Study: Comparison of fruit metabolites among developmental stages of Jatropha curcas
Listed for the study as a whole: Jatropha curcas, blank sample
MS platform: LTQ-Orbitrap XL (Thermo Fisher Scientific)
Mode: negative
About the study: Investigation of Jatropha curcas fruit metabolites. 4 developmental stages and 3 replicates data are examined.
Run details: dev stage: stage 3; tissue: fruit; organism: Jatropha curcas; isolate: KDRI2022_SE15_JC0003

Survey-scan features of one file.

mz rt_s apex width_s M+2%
425.165 1071 5.8e5 11 -
575.030 1071 2.3e5 14 -
566.024 1071 2.0e5 11 -
557.020 1071 1.8e5 7 -
225.066 1071 1.5e5 57 -
179.052 1071 1.0e5 87 -
647.051 1071 7.3e4 21 -
189.077 1072 3.2e5 7 -
526.155 1072 6.8e4 7 -
431.118 1074 1.8e5 9 -
829.072 1074 1.0e5 30 -
743.202 1074 7.4e4 12 -
350.109 1074 6.9e4 70 -
611.160 1076 4.3e5 9 -
389.144 1076 2.1e5 7 -
769.124 1076 1.1e5 11 -
1414.161 1076 8.5e4 7 -
341.087 1078 2.3e5 14 -
347.007 1078 1.5e5 9 -
541.053 1080 4.9e5 11 -
564.056 1080 4.5e5 9 -
642.232 1080 1.9e5 9 -
473.186 1080 1.6e5 9 -
716.067 1080 1.5e5 11 -
467.035 1080 1.3e5 11 -
513.092 1080 9.5e4 9 -
597.145 1080 7.6e4 11 -
1083.114 1081 2.1e5 9 -
765.186 1081 1.5e5 9 -
998.176 1081 1.3e5 12 -
735.066 1081 1.1e5 11 -
869.036 1081 1.0e5 7 -
491.046 1081 9.0e4 16 -
685.043 1081 7.8e4 9 -
645.036 1081 7.5e4 7 -
401.108 1083 3.4e5 9 -
795.077 1083 2.4e5 9 -
1011.253 1083 1.4e5 9 -
425.165 1085 7.6e5 9 -
931.176 1085 1.8e5 12 -
379.160 1085 1.1e5 9 -
949.186 1085 1.1e5 11 -
728.269 1085 1.1e5 9 -
681.093 1087 1.9e5 10 -
671.064 1087 1.8e5 9 -
491.176 1087 1.5e5 7 -
984.196 1087 7.4e4 9 -
950.088 1088 2.1e5 10 -
1135.072 1088 1.8e5 26 -
567.032 1088 1.4e5 10 -
242.051 1088 1.2e5 46 -
357.118 1088 1.0e5 7 -
793.186 1090 3.8e5 9 -
461.165 1090 2.0e5 9 -
885.243 1090 8.2e4 7 -
699.217 1090 7.4e4 23 -
732.061 1092 2.5e5 22 -
1072.299 1092 1.6e5 9 -
589.118 1092 8.6e4 22 -
601.118 1092 8.5e4 7 -
461.108 1092 8.4e4 14 -
943.160 1092 7.5e4 9 -
769.196 1093 2.3e5 12 -
576.038 1093 1.6e5 16 -
199.061 1093 1.3e5 10 -
1050.291 1093 7.7e4 45 -
930.258 1095 4.2e5 12 16
562.040 1095 3.7e5 10 -
672.319 1095 3.4e5 9 -
1163.307 1095 3.2e5 10 28
617.126 1095 2.1e5 14 30
801.119 1095 1.6e5 12 81
997.168 1095 1.1e5 7 -
627.170 1095 1.0e5 12 -
1451.407 1095 1.0e5 7 -
644.145 1095 9.5e4 10 -
553.035 1095 7.4e4 19 -
649.137 1095 7.3e4 10 -
577.134 1097 4.1e5 10 14
1113.124 1097 3.9e5 10 18
1218.358 1097 3.1e5 9 -
1089.217 1097 1.7e5 9 57
905.225 1097 1.7e5 10 -
556.058 1097 1.0e5 10 -
163.040 1099 3.8e5 5 -
1010.157 1099 1.5e5 9 -
891.196 1099 8.0e4 7 -
1138.078 1099 7.7e4 9 -
764.166 1099 7.6e4 7 -
674.201 1100 2.0e5 9 -
1151.569 1100 1.7e5 9 -
699.082 1100 1.3e5 12 -
472.064 1100 1.3e5 7 -
907.248 1100 1.2e5 7 -
1018.245 1100 1.1e5 7 -
293.123 1100 1.0e5 9 -
958.061 1100 1.0e5 24 -
1207.348 1100 1.0e5 12 -
545.061 1100 9.8e4 9 -
658.053 1100 7.9e4 7 -
716.066 1102 3.6e5 10 -
566.025 1102 2.8e5 10 -
785.196 1102 1.9e5 9 -
505.155 1102 1.0e5 7 -
557.019 1102 9.6e4 9 -
665.061 1102 9.6e4 12 -
708.088 1102 9.3e4 17 -
663.192 1104 3.6e5 8 -
755.275 1104 1.8e5 7 -
495.113 1104 1.7e5 8 -
1433.141 1104 1.5e5 10 -
526.019 1104 1.4e5 8 -
1133.057 1104 1.3e5 10 -
814.211 1104 1.1e5 10 -
900.066 1104 1.1e5 12 -
315.025 1104 1.0e5 8 -
511.108 1104 9.0e4 15 -
461.035 1104 8.9e4 19 -
744.079 1105 4.1e5 10 -
787.207 1105 1.8e5 8 -
1489.168 1105 1.4e5 8 -
1119.077 1105 1.3e5 14 -
345.061 1105 1.2e5 8 -
877.137 1105 1.1e5 12 -
999.178 1105 9.1e4 19 -
337.077 1105 8.6e4 10 -
447.150 1107 3.8e5 12 -
337.099 1107 3.5e5 17 -
913.130 1107 2.1e5 8 -
1203.296 1107 2.1e5 7 -
337.083 1107 2.0e5 12 -
337.103 1107 2.0e5 10 -
337.080 1107 1.1e5 10 -
155.035 1107 8.5e4 12 -
885.117 1107 6.8e4 7 -
179.044 1107 6.8e4 70 -
506.142 1109 7.3e5 7 -
557.061 1109 5.5e5 14 65
662.129 1109 4.5e5 8 -
1013.290 1109 4.5e5 7 -
1167.418 1109 4.4e5 12 20
173.045 1109 3.9e5 12 -
119.050 1109 3.1e5 12 -
1000.227 1109 2.7e5 7 -
739.243 1109 2.7e5 8 -
844.240 1109 2.3e5 7 -
400.088 1109 1.9e5 15 -
499.145 1109 1.7e5 10 -
427.087 1109 1.5e5 15 -
1082.680 1109 1.4e5 8 -
435.059 1109 1.4e5 12 -
1325.265 1109 1.4e5 7 -
405.079 1109 1.3e5 15 -
383.097 1109 1.1e5 8 -
373.069 1109 1.0e5 15 -
1001.733 1109 9.0e4 7 -
704.212 1109 7.8e4 12 -
225.056 1109 7.7e4 7 -
831.178 1110 3.1e5 8 -
697.173 1110 2.6e5 10 -
675.693 1110 2.2e5 7 -
951.486 1110 2.1e5 12 -
1437.777 1110 1.8e5 14 45
725.265 1110 1.3e5 7 -
337.106 1110 1.1e5 8 -
713.147 1110 8.4e4 10 -
561.055 1110 7.5e4 8 -
337.112 1110 7.5e4 7 -
493.581 1110 7.1e4 14 -
998.175 1112 1.8e5 19 -
823.090 1112 8.4e4 9 -
1051.233 1112 7.7e4 7 -
654.040 1114 4.6e5 9 -
1153.258 1114 3.4e5 9 24
685.043 1114 9.1e4 19 -
694.566 1114 7.8e4 12 -
576.125 1116 1.5e5 9 -
175.061 1116 1.1e5 10 -
953.643 1116 1.0e5 14 -
817.071 1116 8.2e4 23 -
835.083 1116 7.9e4 14 -
609.144 1117 2.8e5 9 -
950.087 1117 2.5e5 10 -
305.077 1117 1.0e5 7 -
720.156 1119 7.5e4 12 -
1322.648 1119 7.4e4 41 -
566.526 1119 7.0e4 17 -
784.093 1121 3.5e5 19 -
773.082 1121 3.3e5 18 61
1153.073 1121 1.9e5 12 -
863.103 1121 1.0e5 12 -
1450.793 1121 9.7e4 26 -
1081.749 1121 9.7e4 9 -
655.150 1121 9.6e4 10 -
411.097 1121 8.2e4 33 -
350.097 1123 2.0e5 43 -
404.149 1123 1.3e5 14 -
679.076 1123 9.7e4 11 -
386.038 1123 8.5e4 12 -
443.082 1123 6.6e4 7 -
